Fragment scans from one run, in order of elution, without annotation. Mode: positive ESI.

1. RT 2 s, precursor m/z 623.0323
| m/z | rel. int. |
|---|---|
| 124.0012 | 91 |
| 204.9746 | 61 |
| 254.9335 | 106 |
| 268.9839 | 81 |
| 270.9825 | 62 |
| 289.9410 | 111 |
| 292.9271 | 119 |
| 308.9379 | 97 |
| 311.9513 | 72 |
| 331.9565 | 99 |
| 351.9559 | 200 |
| 376.0143 | 100 |
| 393.9722 | 191 |
| 413.9797 | 78 |
| 414.9595 | 78 |
| 415.9725 | 174 |
| 425.2277 | 114 |
| 455.9869 | 258 |
| 456.9811 | 103 |
| 457.9884 | 171 |
| 475.9907 | 324 |
| 476.0623 | 93 |
| 477.9856 | 601 |
| 478.9615 | 71 |
| 494.0092 | 69 |
| 496.0096 | 87 |
| 519.9849 | 127 |
| 539.2982 | 61 |
| 540.0042 | 999 |
| 541.0020 | 94 |
| 558.0147 | 272 |
| 623.0356 | 954 |

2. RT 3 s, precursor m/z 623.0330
| m/z | rel. int. |
|---|---|
| 98.0072 | 87 |
| 144.0021 | 79 |
| 269.9329 | 71 |
| 329.9493 | 131 |
| 331.9527 | 79 |
| 332.9414 | 77 |
| 351.9602 | 90 |
| 352.9401 | 55 |
| 373.9648 | 59 |
| 374.9645 | 64 |
| 393.9687 | 110 |
| 394.0006 | 129 |
| 411.9724 | 52 |
| 413.9749 | 110 |
| 415.9705 | 65 |
| 416.9604 | 83 |
| 435.9832 | 56 |
| 455.9879 | 72 |
| 457.9859 | 76 |
| 475.9963 | 120 |
| 477.9913 | 153 |
| 540.0056 | 636 |
| 540.0972 | 58 |
| 541.0171 | 99 |
| 558.0165 | 276 |
| 602.0220 | 75 |
| 623.0330 | 999 |

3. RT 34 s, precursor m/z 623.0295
| m/z | rel. int. |
|---|---|
| 226.9802 | 91 |
| 227.9643 | 96 |
| 254.1574 | 110 |
| 270.9289 | 85 |
| 287.9443 | 105 |
| 288.9267 | 149 |
| 288.9875 | 131 |
| 290.9248 | 144 |
| 291.9361 | 120 |
| 306.9450 | 123 |
| 310.9911 | 100 |
| 329.9509 | 135 |
| 331.8690 | 99 |
| 331.9532 | 91 |
| 347.8825 | 106 |
| 352.9494 | 76 |
| 373.9584 | 148 |
| 375.9561 | 97 |
| 393.9703 | 221 |
| 413.9732 | 192 |
| 414.9494 | 73 |
| 415.9774 | 257 |
| 455.9879 | 213 |
| 457.9928 | 179 |
| 459.9217 | 108 |
| 475.9814 | 93 |
| 476.9937 | 138 |
| 477.9856 | 505 |
| 513.5587 | 131 |
| 540.0035 | 554 |
| 541.0082 | 204 |
| 558.0131 | 164 |
| 559.0400 | 84 |
| 568.8771 | 102 |
| 602.0421 | 96 |
| 623.0287 | 999 |

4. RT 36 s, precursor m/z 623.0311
| m/z | rel. int. |
|---|---|
| 182.9776 | 100 |
| 191.9597 | 115 |
| 210.9931 | 103 |
| 247.9301 | 66 |
| 270.9808 | 72 |
| 287.9478 | 149 |
| 289.9383 | 186 |
| 331.9521 | 94 |
| 332.9442 | 106 |
| 333.9496 | 101 |
| 349.9643 | 83 |
| 351.9606 | 169 |
| 352.9441 | 80 |
| 372.9391 | 83 |
| 373.9677 | 69 |
| 391.9700 | 97 |
| 393.9704 | 107 |
| 394.9656 | 77 |
| 395.9795 | 77 |
| 413.9760 | 227 |
| 415.9734 | 152 |
| 455.9881 | 129 |
| 457.9834 | 149 |
| 458.0268 | 104 |
| 477.0004 | 64 |
| 477.9887 | 594 |
| 495.9878 | 95 |
| 540.0062 | 558 |
| 540.1427 | 169 |
| 541.0096 | 120 |
| 558.0132 | 463 |
| 559.0106 | 130 |
| 623.0372 | 999 |

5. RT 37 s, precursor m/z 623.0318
| m/z | rel. int. |
|---|---|
| 210.9614 | 118 |
| 227.9975 | 117 |
| 270.9397 | 102 |
| 292.9289 | 73 |
| 311.0089 | 107 |
| 333.9547 | 124 |
| 351.9631 | 150 |
| 353.9614 | 85 |
| 353.9973 | 123 |
| 391.9795 | 102 |
| 393.9673 | 150 |
| 395.9650 | 89 |
| 406.1400 | 113 |
| 413.9724 | 217 |
| 415.9677 | 104 |
| 455.9824 | 121 |
| 456.9980 | 164 |
| 457.9958 | 94 |
| 475.9937 | 236 |
| 477.9881 | 444 |
| 478.9594 | 97 |
| 540.0074 | 999 |
| 540.9948 | 105 |
| 558.0207 | 329 |
| 559.0056 | 137 |
| 623.0308 | 897 |

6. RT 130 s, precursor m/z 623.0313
| m/z | rel. int. |
|---|---|
| 103.0089 | 100 |
| 185.9828 | 150 |
| 226.9184 | 120 |
| 266.9271 | 114 |
| 266.9530 | 132 |
| 267.9411 | 104 |
| 272.8410 | 102 |
| 289.9457 | 290 |
| 290.9218 | 142 |
| 309.9583 | 154 |
| 310.9320 | 128 |
| 313.0035 | 110 |
| 319.9558 | 140 |
| 332.1665 | 177 |
| 333.9986 | 122 |
| 351.0082 | 134 |
| 353.9555 | 110 |
| 374.3011 | 112 |
| 393.9715 | 122 |
| 411.9911 | 132 |
| 413.9788 | 292 |
| 415.9683 | 258 |
| 422.9192 | 116 |
| 427.9459 | 104 |
| 440.9221 | 118 |
| 455.9830 | 183 |
| 475.9944 | 325 |
| 477.9909 | 447 |
| 478.9943 | 162 |
| 492.9362 | 116 |
| 540.0054 | 896 |
| 552.7974 | 112 |
| 558.0170 | 323 |
| 602.0297 | 158 |
| 609.3176 | 102 |
| 623.0338 | 999 |

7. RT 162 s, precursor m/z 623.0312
| m/z | rel. int. |
|---|---|
| 117.0514 | 162 |
| 125.9926 | 251 |
| 190.9742 | 148 |
| 230.9699 | 143 |
| 254.9349 | 213 |
| 267.0571 | 159 |
| 269.9485 | 170 |
| 288.9206 | 170 |
| 292.9213 | 221 |
| 324.1153 | 162 |
| 328.8131 | 156 |
| 332.9477 | 143 |
| 333.9495 | 232 |
| 342.1308 | 162 |
| 349.9738 | 148 |
| 351.9611 | 304 |
| 353.9563 | 221 |
| 382.3744 | 156 |
| 392.0436 | 151 |
| 393.9678 | 439 |
| 413.9789 | 143 |
| 415.9768 | 240 |
| 419.3419 | 145 |
| 428.1476 | 145 |
| 455.9941 | 253 |
| 456.9986 | 159 |
| 459.0023 | 162 |
| 475.9939 | 197 |
| 477.9944 | 399 |
| 478.0302 | 175 |
| 496.0013 | 261 |
| 540.0051 | 924 |
| 548.7763 | 207 |
| 558.0133 | 485 |
| 560.0045 | 151 |
| 623.0301 | 999 |

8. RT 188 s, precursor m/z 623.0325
| m/z | rel. int. |
|---|---|
| 84.0860 | 153 |
| 115.0556 | 156 |
| 141.1138 | 139 |
| 184.1117 | 170 |
| 184.9678 | 160 |
| 187.1151 | 185 |
| 211.1321 | 160 |
| 227.9768 | 160 |
| 246.9870 | 136 |
| 248.9862 | 194 |
| 269.9427 | 233 |
| 287.9517 | 216 |
| 289.9469 | 143 |
| 300.1439 | 153 |
| 334.7294 | 143 |
| 350.1300 | 151 |
| 353.9583 | 151 |
| 355.0346 | 146 |
| 362.2057 | 151 |
| 384.1296 | 143 |
| 393.9738 | 156 |
| 413.9749 | 173 |
| 415.9763 | 292 |
| 431.1844 | 143 |
| 455.9941 | 139 |
| 475.9971 | 357 |
| 477.0318 | 202 |
| 477.9902 | 314 |
| 488.9945 | 153 |
| 540.0092 | 999 |
| 541.0152 | 350 |
| 558.0258 | 542 |
| 574.2009 | 160 |
| 621.3544 | 146 |
| 621.4882 | 146 |
| 623.0312 | 688 |

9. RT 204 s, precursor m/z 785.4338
| m/z | rel. int. |
|---|---|
| 106.0430 | 121 |
| 115.0427 | 121 |
| 153.1034 | 157 |
| 173.1274 | 136 |
| 199.1862 | 114 |
| 214.1581 | 145 |
| 226.1285 | 133 |
| 227.1850 | 145 |
| 279.1683 | 136 |
| 294.0960 | 117 |
| 297.1958 | 169 |
| 310.2127 | 259 |
| 327.2323 | 136 |
| 328.2203 | 117 |
| 329.2275 | 109 |
| 334.9619 | 152 |
| 342.1380 | 121 |
| 346.9233 | 124 |
| 359.1559 | 999 |
| 360.1582 | 366 |
| 361.1565 | 114 |
| 371.1656 | 150 |
| 373.1673 | 133 |
| 399.2512 | 155 |
| 429.0320 | 112 |
| 458.2292 | 126 |
| 522.2312 | 119 |
| 524.1090 | 126 |
| 541.0314 | 124 |
| 555.1880 | 112 |
| 556.1813 | 124 |
| 581.0944 | 112 |
| 648.2066 | 166 |
| 673.9133 | 133 |
| 692.2733 | 124 |
| 734.8978 | 162 |

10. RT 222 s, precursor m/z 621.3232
| m/z | rel. int. |
|---|---|
| 86.0946 | 277 |
| 130.0476 | 182 |
| 189.1194 | 168 |
| 199.7674 | 148 |
| 217.1063 | 180 |
| 217.1444 | 177 |
| 223.1047 | 158 |
| 235.1241 | 182 |
| 245.9381 | 151 |
| 269.9951 | 148 |
| 286.1363 | 187 |
| 286.1901 | 151 |
| 290.9390 | 236 |
| 303.0866 | 151 |
| 316.8826 | 197 |
| 320.1278 | 182 |
| 331.9561 | 197 |
| 353.6611 | 175 |
| 356.9445 | 153 |
| 371.2270 | 146 |
| 387.2072 | 207 |
| 405.2073 | 204 |
| 406.2174 | 202 |
| 407.0422 | 180 |
| 433.2124 | 160 |
| 455.9826 | 190 |
| 456.9814 | 158 |
| 477.9890 | 292 |
| 494.0038 | 168 |
| 518.2864 | 148 |
| 540.0092 | 999 |
| 554.6966 | 173 |
| 558.0166 | 299 |
| 602.0479 | 233 |
| 618.3697 | 156 |
| 621.3159 | 219 |

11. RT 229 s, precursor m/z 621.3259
| m/z | rel. int. |
|---|---|
| 86.0985 | 342 |
| 129.0995 | 245 |
| 131.0037 | 252 |
| 165.0990 | 234 |
| 199.1810 | 212 |
| 205.1612 | 241 |
| 258.1409 | 215 |
| 261.1550 | 264 |
| 284.1960 | 215 |
| 286.1390 | 409 |
| 298.2080 | 282 |
| 320.1252 | 999 |
| 363.2238 | 219 |
| 369.1846 | 349 |
| 385.9119 | 212 |
| 387.2270 | 252 |
| 399.2235 | 212 |
| 405.2160 | 579 |
| 406.2064 | 342 |
| 413.2418 | 227 |
| 433.2074 | 494 |
| 434.2086 | 256 |
| 437.8013 | 234 |
| 441.2060 | 245 |
| 486.4173 | 223 |
| 500.2897 | 227 |
| 501.2756 | 293 |
| 518.2982 | 423 |
| 519.7179 | 260 |
| 529.9413 | 227 |
| 541.0027 | 382 |
| 546.2856 | 323 |
| 586.3102 | 215 |
| 615.5800 | 212 |
| 619.2252 | 215 |
| 621.3223 | 899 |

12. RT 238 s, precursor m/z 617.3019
| m/z | rel. int. |
|---|---|
| 100.1123 | 440 |
| 129.1033 | 599 |
| 137.0511 | 647 |
| 148.8584 | 480 |
| 157.1314 | 999 |
| 166.0863 | 576 |
| 166.9199 | 448 |
| 173.0542 | 424 |
| 175.0000 | 320 |
| 182.0835 | 400 |
| 183.1472 | 392 |
| 199.1778 | 352 |
| 217.0945 | 328 |
| 217.1268 | 711 |
| 219.1496 | 527 |
| 223.1106 | 496 |
| 247.1461 | 336 |
| 251.0993 | 464 |
| 289.0217 | 440 |
| 317.2343 | 456 |
| 334.1692 | 320 |
| 336.9914 | 400 |
| 343.1792 | 328 |
| 362.0540 | 328 |
| 369.0317 | 416 |
| 444.2256 | 344 |
| 449.3601 | 384 |
| 454.2275 | 360 |
| 494.9772 | 344 |
| 496.7921 | 536 |
| 514.6050 | 400 |
| 541.0545 | 320 |
| 558.4105 | 352 |
| 599.2805 | 440 |
| 601.0043 | 360 |
| 602.6331 | 320 |

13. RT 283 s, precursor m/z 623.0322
| m/z | rel. int. |
|---|---|
| 100.9513 | 109 |
| 123.1195 | 111 |
| 125.9912 | 157 |
| 129.0701 | 106 |
| 147.9962 | 137 |
| 151.0858 | 96 |
| 186.9648 | 104 |
| 206.9730 | 96 |
| 227.9614 | 108 |
| 287.9458 | 104 |
| 289.9471 | 174 |
| 311.9456 | 94 |
| 331.9575 | 161 |
| 349.9649 | 92 |
| 351.9627 | 120 |
| 353.9524 | 109 |
| 392.9725 | 111 |
| 393.9712 | 282 |
| 413.9760 | 130 |
| 415.9730 | 131 |
| 416.9471 | 101 |
| 455.9991 | 135 |
| 456.9852 | 135 |
| 459.3211 | 92 |
| 475.9996 | 174 |
| 477.9944 | 237 |
| 478.0445 | 97 |
| 537.9515 | 109 |
| 540.0068 | 707 |
| 541.0179 | 164 |
| 546.9888 | 94 |
| 547.9470 | 114 |
| 558.0198 | 284 |
| 602.0620 | 101 |
| 615.9740 | 97 |
| 623.0314 | 999 |

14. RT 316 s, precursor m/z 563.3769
| m/z | rel. int. |
|---|---|
| 80.9459 | 119 |
| 117.0685 | 95 |
| 155.0280 | 55 |
| 174.8738 | 95 |
| 188.9603 | 106 |
| 217.0419 | 150 |
| 220.9070 | 77 |
| 224.9255 | 136 |
| 269.1922 | 121 |
| 272.8640 | 123 |
| 280.8681 | 167 |
| 284.9740 | 158 |
| 299.1836 | 128 |
| 311.8510 | 70 |
| 331.1311 | 79 |
| 335.8903 | 62 |
| 360.8447 | 73 |
| 394.7836 | 70 |
| 396.8836 | 73 |
| 400.0103 | 106 |
| 437.1111 | 81 |
| 443.2333 | 75 |
| 448.7958 | 108 |
| 467.1766 | 92 |
| 469.1939 | 57 |
| 497.2176 | 73 |
| 511.9705 | 128 |
| 517.8931 | 59 |
| 519.2964 | 66 |
| 561.3268 | 112 |
| 563.3755 | 999 |

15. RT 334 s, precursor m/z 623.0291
| m/z | rel. int. |
|---|---|
| 208.9739 | 133 |
| 212.9640 | 144 |
| 227.9284 | 147 |
| 229.9206 | 133 |
| 248.9179 | 144 |
| 266.9398 | 152 |
| 268.9344 | 163 |
| 269.9373 | 192 |
| 274.9297 | 218 |
| 285.9493 | 156 |
| 287.9569 | 213 |
| 289.1297 | 152 |
| 290.9259 | 178 |
| 316.9544 | 140 |
| 330.0213 | 144 |
| 331.9507 | 204 |
| 351.9631 | 218 |
| 362.0991 | 147 |
| 371.9749 | 187 |
| 393.9744 | 159 |
| 394.9621 | 206 |
| 413.9774 | 137 |
| 416.9468 | 137 |
| 455.9866 | 343 |
| 457.9904 | 175 |
| 475.9945 | 365 |
| 477.9879 | 369 |
| 497.0133 | 154 |
| 508.3378 | 154 |
| 540.0054 | 710 |
| 541.0067 | 206 |
| 541.7017 | 144 |
| 542.0071 | 154 |
| 558.0158 | 244 |
| 621.4177 | 999 |
| 623.0277 | 786 |

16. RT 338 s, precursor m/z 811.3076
| m/z | rel. int. |
|---|---|
| 409.1621 | 73 |
| 411.1550 | 33 |
| 425.1371 | 999 |
| 425.1899 | 70 |
| 425.2013 | 49 |
| 425.7730 | 43 |
| 426.1373 | 262 |
| 427.1350 | 117 |

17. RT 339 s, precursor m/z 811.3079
| m/z | rel. int. |
|---|---|
| 409.1557 | 90 |
| 425.1353 | 999 |
| 425.1960 | 50 |
| 426.1406 | 332 |
| 427.1331 | 118 |

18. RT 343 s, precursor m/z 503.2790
| m/z | rel. int. |
|---|---|
| 121.0988 | 91 |
| 126.0550 | 54 |
| 135.0086 | 107 |
| 143.0424 | 111 |
| 145.0129 | 90 |
| 162.8310 | 74 |
| 165.0300 | 70 |
| 217.0653 | 112 |
| 256.7949 | 95 |
| 267.0569 | 109 |
| 268.0617 | 68 |
| 306.8723 | 100 |
| 351.0193 | 98 |
| 359.2153 | 75 |
| 366.8774 | 70 |
| 382.4170 | 61 |
| 387.0651 | 68 |
| 402.7064 | 68 |
| 409.1615 | 999 |
| 409.2348 | 102 |
| 410.0193 | 65 |
| 410.1706 | 137 |
| 410.2327 | 65 |
| 411.1648 | 265 |
| 431.1841 | 61 |
| 435.2221 | 84 |
| 435.6950 | 56 |
| 442.1584 | 88 |
| 475.2803 | 126 |

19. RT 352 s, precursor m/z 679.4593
| m/z | rel. int. |
|---|---|
| 131.0038 | 118 |
| 156.0420 | 116 |
| 164.9356 | 134 |
| 175.1316 | 134 |
| 236.2105 | 125 |
| 256.8236 | 132 |
| 288.2485 | 85 |
| 300.8812 | 87 |
| 350.9859 | 114 |
| 368.2419 | 127 |
| 382.7476 | 152 |
| 386.9396 | 134 |
| 411.1715 | 80 |
| 412.7975 | 125 |
| 418.2027 | 80 |
| 449.3309 | 85 |
| 453.0254 | 87 |
| 453.1801 | 103 |
| 454.8932 | 107 |
| 478.7841 | 134 |
| 487.0357 | 78 |
| 489.7550 | 89 |
| 501.9808 | 89 |
| 511.1344 | 103 |
| 522.9904 | 110 |
| 523.7562 | 89 |
| 528.0440 | 89 |
| 542.7438 | 132 |
| 557.0118 | 123 |
| 558.0116 | 101 |
| 579.1556 | 80 |
| 585.0258 | 110 |
| 587.8660 | 94 |
| 596.9327 | 87 |
| 622.0350 | 134 |
| 679.4608 | 999 |

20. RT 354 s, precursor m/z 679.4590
| m/z | rel. int. |
|---|---|
| 71.0677 | 97 |
| 80.9495 | 107 |
| 131.0036 | 84 |
| 149.0161 | 87 |
| 151.0101 | 95 |
| 199.1749 | 68 |
| 272.0763 | 87 |
| 299.0253 | 92 |
| 307.1577 | 70 |
| 308.7589 | 79 |
| 331.1960 | 94 |
| 333.1307 | 50 |
| 349.1186 | 68 |
| 349.2560 | 57 |
| 354.9030 | 79 |
| 409.1663 | 137 |
| 414.1350 | 74 |
| 414.2564 | 67 |
| 428.9784 | 77 |
| 436.7369 | 60 |
| 438.2836 | 60 |
| 452.1750 | 48 |
| 453.0081 | 62 |
| 453.1811 | 74 |
| 472.1779 | 67 |
| 483.2306 | 53 |
| 496.7963 | 53 |
| 513.0142 | 72 |
| 528.9438 | 77 |
| 565.1383 | 60 |
| 585.0109 | 60 |
| 597.9720 | 55 |
| 623.0245 | 72 |
| 655.1331 | 72 |
| 661.0331 | 72 |
| 679.4600 | 999 |

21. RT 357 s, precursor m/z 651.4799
| m/z | rel. int. |
|---|---|
| 105.0669 | 62 |
| 189.0807 | 102 |
| 195.0697 | 59 |
| 198.8610 | 64 |
| 205.7767 | 83 |
| 208.9598 | 76 |
| 213.1094 | 87 |
| 251.0396 | 68 |
| 288.1371 | 98 |
| 297.0832 | 84 |
| 306.7610 | 64 |
| 335.2063 | 91 |
| 336.2170 | 87 |
| 337.1010 | 106 |
| 337.2341 | 999 |
| 338.2360 | 225 |
| 339.1992 | 67 |
| 341.1644 | 64 |
| 341.2084 | 60 |
| 348.1798 | 87 |
| 359.2079 | 59 |
| 383.1794 | 68 |
| 400.7861 | 71 |
| 412.2000 | 92 |
| 471.9236 | 81 |
| 485.1162 | 68 |
| 486.0974 | 86 |
| 494.3187 | 60 |
| 497.0760 | 73 |
| 519.1653 | 54 |
| 525.1384 | 87 |
| 544.8762 | 67 |
| 558.9324 | 70 |
| 601.1899 | 95 |
| 608.2975 | 59 |
| 631.0091 | 64 |

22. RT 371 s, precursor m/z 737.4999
| m/z | rel. int. |
|---|---|
| 122.8772 | 126 |
| 130.1134 | 93 |
| 135.0387 | 162 |
| 136.0779 | 102 |
| 175.1369 | 107 |
| 178.9269 | 121 |
| 184.0793 | 159 |
| 280.9216 | 136 |
| 306.2077 | 109 |
| 364.8169 | 124 |
| 430.7675 | 138 |
| 437.1935 | 585 |
| 438.1944 | 338 |
| 438.2342 | 164 |
| 438.2799 | 100 |
| 440.8722 | 97 |
| 447.1384 | 114 |
| 473.7477 | 126 |
| 496.2565 | 93 |
| 503.0905 | 95 |
| 512.7537 | 97 |
| 513.2940 | 97 |
| 516.2300 | 102 |
| 548.1711 | 90 |
| 559.9104 | 107 |
| 579.3711 | 112 |
| 585.7714 | 112 |
| 595.5350 | 133 |
| 606.9698 | 102 |
| 610.4126 | 95 |
| 615.0773 | 93 |
| 643.1259 | 105 |
| 643.9932 | 126 |
| 649.1539 | 109 |
| 675.8297 | 88 |
| 737.5019 | 999 |

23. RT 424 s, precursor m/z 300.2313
| m/z | rel. int. |
|---|---|
| 52.0809 | 60 |
| 89.0569 | 47 |
| 98.0859 | 44 |
| 104.0546 | 47 |
| 114.0003 | 53 |
| 118.0664 | 41 |
| 130.0738 | 84 |
| 141.0782 | 58 |
| 144.0855 | 47 |
| 147.0643 | 48 |
| 158.0646 | 38 |
| 159.0692 | 748 |
| 160.0716 | 158 |
| 161.0741 | 44 |
| 168.0836 | 77 |
| 169.8864 | 37 |
| 172.0332 | 38 |
| 172.0760 | 547 |
| 173.0796 | 175 |
| 174.0905 | 37 |
| 176.8402 | 37 |
| 177.0456 | 81 |
| 181.1351 | 44 |
| 184.0762 | 561 |
| 185.0820 | 173 |
| 186.0929 | 89 |
| 198.0910 | 75 |
| 199.0907 | 134 |
| 201.1097 | 44 |
| 205.0756 | 43 |
| 214.1211 | 92 |
| 242.1485 | 40 |
| 263.8893 | 37 |
| 272.1944 | 45 |
| 298.2136 | 207 |
| 300.2321 | 999 |

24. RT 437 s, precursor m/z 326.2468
| m/z | rel. int. |
|---|---|
| 98.9857 | 155 |
| 111.0630 | 114 |
| 136.0616 | 97 |
| 137.0092 | 91 |
| 140.9366 | 119 |
| 146.0536 | 110 |
| 153.0912 | 91 |
| 158.0547 | 108 |
| 159.0688 | 409 |
| 159.1061 | 116 |
| 170.0938 | 91 |
| 171.0180 | 138 |
| 171.7857 | 123 |
| 172.0761 | 999 |
| 173.0797 | 470 |
| 174.0824 | 123 |
| 181.0737 | 104 |
| 184.0752 | 303 |
| 185.0817 | 457 |
| 185.1066 | 174 |
| 186.0918 | 97 |
| 196.0732 | 89 |
| 198.0918 | 520 |
| 199.0982 | 184 |
| 200.1109 | 127 |
| 201.1084 | 114 |
| 224.1038 | 114 |
| 233.7818 | 97 |
| 240.1402 | 116 |
| 242.1621 | 125 |
| 252.1399 | 104 |
| 280.3054 | 119 |
| 296.1963 | 102 |
| 310.2943 | 106 |
| 324.2310 | 216 |
| 326.2468 | 739 |

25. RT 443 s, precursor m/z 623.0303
| m/z | rel. int. |
|---|---|
| 86.0975 | 251 |
| 118.0882 | 293 |
| 140.0015 | 238 |
| 149.0600 | 313 |
| 153.1233 | 238 |
| 180.1095 | 313 |
| 199.1387 | 301 |
| 258.2370 | 276 |
| 274.9302 | 247 |
| 285.0112 | 263 |
| 310.8517 | 272 |
| 329.9605 | 326 |
| 331.9613 | 351 |
| 337.2400 | 247 |
| 344.3332 | 272 |
| 352.9403 | 255 |
| 356.9512 | 234 |
| 383.8882 | 263 |
| 385.1862 | 259 |
| 393.9803 | 297 |
| 395.9896 | 234 |
| 413.9814 | 322 |
| 415.9912 | 276 |
| 455.0122 | 247 |
| 455.9852 | 468 |
| 457.9812 | 284 |
| 475.9915 | 535 |
| 477.0003 | 247 |
| 477.9821 | 359 |
| 484.3682 | 238 |
| 523.3591 | 242 |
| 540.0005 | 577 |
| 541.0005 | 255 |
| 558.0082 | 761 |
| 560.0142 | 247 |
| 623.0310 | 999 |

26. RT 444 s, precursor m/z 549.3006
| m/z | rel. int. |
|---|---|
| 93.0726 | 58 |
| 104.9949 | 87 |
| 119.9423 | 84 |
| 149.0017 | 64 |
| 149.0226 | 75 |
| 184.0709 | 85 |
| 203.1192 | 110 |
| 209.1237 | 92 |
| 215.0990 | 116 |
| 233.1148 | 532 |
| 234.1170 | 63 |
| 245.0788 | 59 |
| 247.2120 | 119 |
| 252.1243 | 87 |
| 279.1187 | 64 |
| 283.9483 | 56 |
| 285.2025 | 81 |
| 296.2616 | 82 |
| 309.1891 | 87 |
| 328.2043 | 81 |
| 335.2606 | 59 |
| 341.2992 | 95 |
| 349.1190 | 67 |
| 357.1878 | 59 |
| 379.1715 | 999 |
| 380.1724 | 214 |
| 380.3404 | 95 |
| 382.1836 | 90 |
| 425.2119 | 69 |
| 429.7574 | 61 |
| 431.1886 | 81 |
| 487.2773 | 111 |
| 488.2967 | 69 |
| 495.5041 | 93 |
| 533.3425 | 56 |
| 549.2982 | 130 |

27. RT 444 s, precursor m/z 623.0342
| m/z | rel. int. |
|---|---|
| 102.9868 | 236 |
| 155.0108 | 210 |
| 192.0994 | 296 |
| 204.9734 | 244 |
| 228.9653 | 232 |
| 242.2892 | 210 |
| 263.0088 | 214 |
| 271.1234 | 292 |
| 279.1553 | 201 |
| 280.2058 | 206 |
| 291.9424 | 210 |
| 310.3061 | 373 |
| 310.9918 | 227 |
| 319.2310 | 206 |
| 335.0896 | 219 |
| 338.2774 | 249 |
| 351.9475 | 227 |
| 352.0370 | 206 |
| 355.0758 | 201 |
| 373.3022 | 201 |
| 393.9717 | 236 |
| 406.1487 | 227 |
| 413.9828 | 330 |
| 415.9686 | 326 |
| 416.0188 | 210 |
| 438.7129 | 219 |
| 455.9821 | 360 |
| 477.9879 | 738 |
| 540.0066 | 944 |
| 540.0753 | 274 |
| 541.0070 | 437 |
| 558.0150 | 407 |
| 616.9868 | 214 |
| 617.9599 | 223 |
| 620.3687 | 360 |
| 623.0289 | 999 |

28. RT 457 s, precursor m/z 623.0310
| m/z | rel. int. |
|---|---|
| 125.9903 | 282 |
| 165.1628 | 254 |
| 181.1566 | 250 |
| 182.9670 | 230 |
| 199.1666 | 302 |
| 204.9761 | 246 |
| 216.8164 | 282 |
| 246.9274 | 314 |
| 251.1498 | 270 |
| 254.9276 | 246 |
| 259.1639 | 230 |
| 265.2668 | 238 |
| 265.9471 | 318 |
| 268.9281 | 218 |
| 269.9396 | 226 |
| 273.2220 | 222 |
| 292.9337 | 218 |
| 319.2216 | 693 |
| 324.7739 | 230 |
| 325.2369 | 306 |
| 335.9741 | 226 |
| 336.9403 | 222 |
| 354.0387 | 290 |
| 391.9783 | 230 |
| 392.9767 | 234 |
| 393.9654 | 423 |
| 413.1569 | 226 |
| 431.9852 | 274 |
| 447.5291 | 262 |
| 477.9827 | 342 |
| 519.9988 | 238 |
| 540.0020 | 999 |
| 543.0168 | 250 |
| 619.4389 | 371 |
| 620.4457 | 451 |
| 623.0361 | 596 |

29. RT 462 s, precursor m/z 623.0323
| m/z | rel. int. |
|---|---|
| 131.0038 | 173 |
| 198.0910 | 153 |
| 245.9354 | 165 |
| 252.2664 | 153 |
| 261.1272 | 347 |
| 264.2726 | 288 |
| 269.9268 | 153 |
| 274.9302 | 173 |
| 290.9359 | 229 |
| 297.2101 | 156 |
| 323.3000 | 156 |
| 328.0279 | 206 |
| 331.9495 | 291 |
| 345.2079 | 162 |
| 354.9635 | 179 |
| 369.2234 | 214 |
| 391.9651 | 156 |
| 393.9724 | 288 |
| 413.9708 | 203 |
| 414.2975 | 170 |
| 415.9792 | 162 |
| 443.2505 | 168 |
| 455.9854 | 185 |
| 475.9897 | 505 |
| 508.8677 | 156 |
| 523.3563 | 411 |
| 540.0103 | 623 |
| 540.1216 | 188 |
| 541.0201 | 250 |
| 558.0209 | 373 |
| 563.3590 | 159 |
| 599.7047 | 156 |
| 604.6069 | 170 |
| 619.4333 | 379 |
| 620.4457 | 262 |
| 623.0338 | 999 |

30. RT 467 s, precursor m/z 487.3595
| m/z | rel. int. |
|---|---|
| 72.8857 | 57 |
| 133.9759 | 111 |
| 140.0131 | 49 |
| 166.9148 | 90 |
| 167.1461 | 106 |
| 184.0739 | 92 |
| 184.1116 | 84 |
| 212.1644 | 74 |
| 233.0347 | 123 |
| 255.2301 | 80 |
| 276.1971 | 92 |
| 297.1688 | 107 |
| 313.2779 | 68 |
| 318.2053 | 88 |
| 343.2272 | 119 |
| 351.2354 | 57 |
| 353.2313 | 61 |
| 354.1884 | 82 |
| 381.1625 | 74 |
| 389.1951 | 59 |
| 395.2104 | 63 |
| 410.2207 | 53 |
| 411.3125 | 65 |
| 415.1756 | 63 |
| 445.2780 | 88 |
| 447.4703 | 80 |
| 467.4259 | 80 |
| 478.8276 | 49 |
| 479.3279 | 115 |
| 485.3788 | 68 |
| 487.3633 | 999 |

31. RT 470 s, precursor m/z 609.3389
| m/z | rel. int. |
|---|---|
| 112.1276 | 72 |
| 119.0013 | 89 |
| 121.0659 | 75 |
| 125.1282 | 56 |
| 134.9993 | 68 |
| 184.0714 | 98 |
| 194.1156 | 67 |
| 196.0034 | 46 |
| 196.8643 | 57 |
| 221.1373 | 55 |
| 244.8668 | 67 |
| 263.1566 | 68 |
| 276.9042 | 77 |
| 280.6980 | 60 |
| 295.2253 | 83 |
| 311.2488 | 82 |
| 311.2963 | 63 |
| 321.2368 | 48 |
| 367.7876 | 48 |
| 379.9250 | 63 |
| 381.2552 | 89 |
| 391.1501 | 60 |
| 424.7030 | 59 |
| 427.2425 | 63 |
| 452.9148 | 55 |
| 468.3800 | 64 |
| 477.2407 | 52 |
| 479.1446 | 53 |
| 484.9361 | 71 |
| 509.2794 | 63 |
| 547.5142 | 60 |
| 554.4244 | 49 |
| 571.4976 | 63 |
| 575.3129 | 59 |
| 598.1030 | 86 |
| 609.3380 | 999 |

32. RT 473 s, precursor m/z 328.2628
| m/z | rel. int. |
|---|---|
| 80.0987 | 85 |
| 138.0163 | 78 |
| 144.0832 | 92 |
| 159.0678 | 237 |
| 168.0854 | 40 |
| 172.0749 | 70 |
| 173.0830 | 69 |
| 173.1380 | 75 |
| 178.2123 | 40 |
| 184.0765 | 79 |
| 185.1299 | 52 |
| 186.0886 | 88 |
| 187.0987 | 75 |
| 225.0806 | 69 |
| 240.2727 | 73 |
| 249.0844 | 67 |
| 254.1198 | 79 |
| 269.1466 | 85 |
| 283.1548 | 95 |
| 310.3168 | 89 |
| 312.3181 | 37 |
| 320.8168 | 73 |
| 326.2538 | 158 |
| 328.2632 | 999 |

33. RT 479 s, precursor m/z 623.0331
| m/z | rel. int. |
|---|---|
| 99.9929 | 165 |
| 127.0030 | 135 |
| 155.0477 | 146 |
| 184.0710 | 138 |
| 204.9760 | 162 |
| 212.1034 | 168 |
| 212.9208 | 135 |
| 245.9407 | 135 |
| 247.9154 | 182 |
| 247.9968 | 143 |
| 252.2629 | 168 |
| 264.2700 | 149 |
| 269.9427 | 149 |
| 288.9337 | 135 |
| 329.9853 | 143 |
| 331.9572 | 195 |
| 366.2302 | 157 |
| 373.0213 | 168 |
| 374.0125 | 171 |
| 377.2632 | 303 |
| 393.3273 | 135 |
| 393.9771 | 248 |
| 413.9773 | 253 |
| 433.9828 | 143 |
| 455.9886 | 201 |
| 457.9919 | 157 |
| 475.9966 | 272 |
| 478.9926 | 165 |
| 540.0039 | 999 |
| 554.6025 | 132 |
| 558.0078 | 215 |
| 568.0814 | 184 |
| 596.9759 | 198 |
| 602.0280 | 135 |
| 619.2346 | 135 |
| 623.0332 | 814 |

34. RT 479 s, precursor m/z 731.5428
| m/z | rel. int. |
|---|---|
| 86.0678 | 71 |
| 86.0973 | 72 |
| 98.9837 | 57 |
| 123.0843 | 74 |
| 132.1688 | 76 |
| 147.9914 | 54 |
| 184.0728 | 423 |
| 185.0770 | 69 |
| 201.1266 | 65 |
| 203.0850 | 67 |
| 203.1388 | 61 |
| 260.8498 | 54 |
| 315.1028 | 71 |
| 316.1729 | 61 |
| 322.3066 | 54 |
| 335.2529 | 59 |
| 343.2178 | 47 |
| 355.2664 | 50 |
| 369.3524 | 69 |
| 375.2566 | 67 |
| 376.3149 | 62 |
| 377.1715 | 49 |
| 377.2664 | 999 |
| 378.2719 | 294 |
| 392.3345 | 57 |
| 435.2908 | 57 |
| 522.2584 | 52 |
| 558.4009 | 52 |
| 582.3858 | 61 |
| 589.5217 | 48 |
| 590.5090 | 63 |
| 591.5280 | 48 |
| 592.5331 | 136 |
| 727.4156 | 83 |
| 728.1234 | 52 |
| 728.4263 | 67 |

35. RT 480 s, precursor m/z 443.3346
| m/z | rel. int. |
|---|---|
| 51.8989 | 94 |
| 83.1099 | 129 |
| 105.0669 | 105 |
| 120.0859 | 84 |
| 144.0840 | 166 |
| 173.1301 | 117 |
| 175.2236 | 61 |
| 184.0765 | 138 |
| 211.1550 | 133 |
| 222.1437 | 112 |
| 225.0597 | 103 |
| 261.1357 | 150 |
| 278.2856 | 68 |
| 284.2630 | 133 |
| 295.0719 | 138 |
| 301.2916 | 54 |
| 302.1651 | 84 |
| 331.1637 | 117 |
| 337.0644 | 129 |
| 337.2652 | 105 |
| 339.7045 | 98 |
| 340.3350 | 101 |
| 341.3295 | 68 |
| 342.2850 | 136 |
| 345.7101 | 101 |
| 379.3096 | 119 |
| 382.3431 | 143 |
| 399.2315 | 77 |
| 401.4070 | 91 |
| 431.3575 | 112 |
| 440.4171 | 59 |
| 441.2936 | 143 |
| 443.3331 | 999 |

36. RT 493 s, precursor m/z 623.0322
| m/z | rel. int. |
|---|---|
| 85.1042 | 231 |
| 91.0545 | 177 |
| 184.0710 | 196 |
| 229.9285 | 241 |
| 244.9851 | 183 |
| 245.2247 | 167 |
| 252.3039 | 167 |
| 274.9330 | 161 |
| 289.9381 | 321 |
| 290.9171 | 161 |
| 294.2561 | 196 |
| 297.0588 | 180 |
| 316.0032 | 157 |
| 316.2153 | 161 |
| 317.2093 | 157 |
| 321.7037 | 170 |
| 324.2151 | 183 |
| 345.2480 | 193 |
| 349.9637 | 190 |
| 353.1376 | 180 |
| 353.9586 | 251 |
| 371.9854 | 199 |
| 391.9703 | 167 |
| 393.9715 | 177 |
| 407.1261 | 234 |
| 413.9648 | 328 |
| 455.8259 | 170 |
| 455.8726 | 167 |
| 455.9858 | 170 |
| 457.9777 | 238 |
| 479.0023 | 180 |
| 506.6854 | 209 |
| 540.0025 | 964 |
| 558.0122 | 225 |
| 559.0285 | 196 |
| 623.0353 | 999 |

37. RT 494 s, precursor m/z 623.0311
| m/z | rel. int. |
|---|---|
| 102.0588 | 298 |
| 115.0874 | 213 |
| 121.0987 | 238 |
| 125.9902 | 262 |
| 127.9884 | 250 |
| 233.9944 | 209 |
| 244.9198 | 209 |
| 245.9381 | 262 |
| 250.9103 | 226 |
| 261.1324 | 254 |
| 264.2687 | 520 |
| 273.1594 | 222 |
| 282.2923 | 226 |
| 289.9450 | 306 |
| 305.2481 | 226 |
| 308.9336 | 234 |
| 310.0141 | 298 |
| 310.9528 | 213 |
| 333.9548 | 278 |
| 364.1030 | 222 |
| 374.9781 | 222 |
| 393.9670 | 536 |
| 413.9755 | 258 |
| 439.4163 | 209 |
| 475.9949 | 358 |
| 477.9899 | 616 |
| 494.0001 | 226 |
| 530.2247 | 229 |
| 535.2625 | 213 |
| 540.0073 | 789 |
| 541.0027 | 520 |
| 558.0112 | 572 |
| 565.3887 | 242 |
| 620.3588 | 242 |
| 620.7640 | 226 |
| 623.0298 | 999 |

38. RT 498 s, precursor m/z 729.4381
| m/z | rel. int. |
|---|---|
| 90.9199 | 163 |
| 125.0994 | 135 |
| 136.0384 | 142 |
| 184.0751 | 676 |
| 185.0757 | 160 |
| 203.0850 | 132 |
| 227.0890 | 127 |
| 264.2737 | 129 |
| 267.2031 | 179 |
| 315.1121 | 150 |
| 320.1939 | 135 |
| 333.1113 | 173 |
| 350.3008 | 124 |
| 353.3113 | 135 |
| 401.0247 | 135 |
| 402.2915 | 124 |
| 404.2276 | 127 |
| 407.2386 | 176 |
| 419.2357 | 158 |
| 431.3037 | 137 |
| 437.3255 | 277 |
| 438.3139 | 132 |
| 439.1247 | 160 |
| 464.3022 | 132 |
| 482.4707 | 122 |
| 531.2747 | 197 |
| 532.0252 | 127 |
| 535.8284 | 135 |
| 541.2441 | 150 |
| 583.3660 | 235 |
| 584.3910 | 127 |
| 585.4005 | 210 |
| 591.5384 | 184 |
| 613.0227 | 142 |
| 666.4724 | 148 |
| 729.4369 | 999 |

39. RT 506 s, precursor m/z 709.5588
| m/z | rel. int. |
|---|---|
| 117.0577 | 57 |
| 138.0208 | 44 |
| 143.1659 | 51 |
| 149.1568 | 46 |
| 184.0721 | 45 |
| 201.0702 | 56 |
| 206.0931 | 58 |
| 216.9246 | 42 |
| 227.1818 | 40 |
| 255.1822 | 37 |
| 256.1357 | 42 |
| 295.2184 | 38 |
| 303.1920 | 52 |
| 332.2930 | 40 |
| 332.3365 | 40 |
| 335.2528 | 44 |
| 353.2663 | 999 |
| 354.0272 | 47 |
| 354.2724 | 239 |
| 355.1164 | 44 |
| 355.2729 | 44 |
| 377.2138 | 46 |
| 377.3335 | 40 |
| 378.3392 | 125 |
| 379.2818 | 968 |
| 380.2302 | 45 |
| 380.2848 | 193 |
| 381.1097 | 46 |
| 382.2806 | 55 |
| 394.2384 | 40 |
| 410.1921 | 44 |
| 529.3781 | 69 |
| 530.7144 | 44 |
| 591.5362 | 37 |
| 706.5087 | 38 |
| 707.3596 | 55 |

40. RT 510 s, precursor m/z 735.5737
| m/z | rel. int. |
|---|---|
| 184.0739 | 397 |
| 378.3354 | 33 |
| 379.2825 | 999 |
| 380.2864 | 380 |
| 381.2853 | 77 |
| 382.2907 | 31 |

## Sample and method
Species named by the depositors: Homo sapiens
Acquired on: maXis
Preparation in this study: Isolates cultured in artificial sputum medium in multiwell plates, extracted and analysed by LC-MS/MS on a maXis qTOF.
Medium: artificial sputum medium
Material: culture
Dataset: CF Strains ASM Media
Accession: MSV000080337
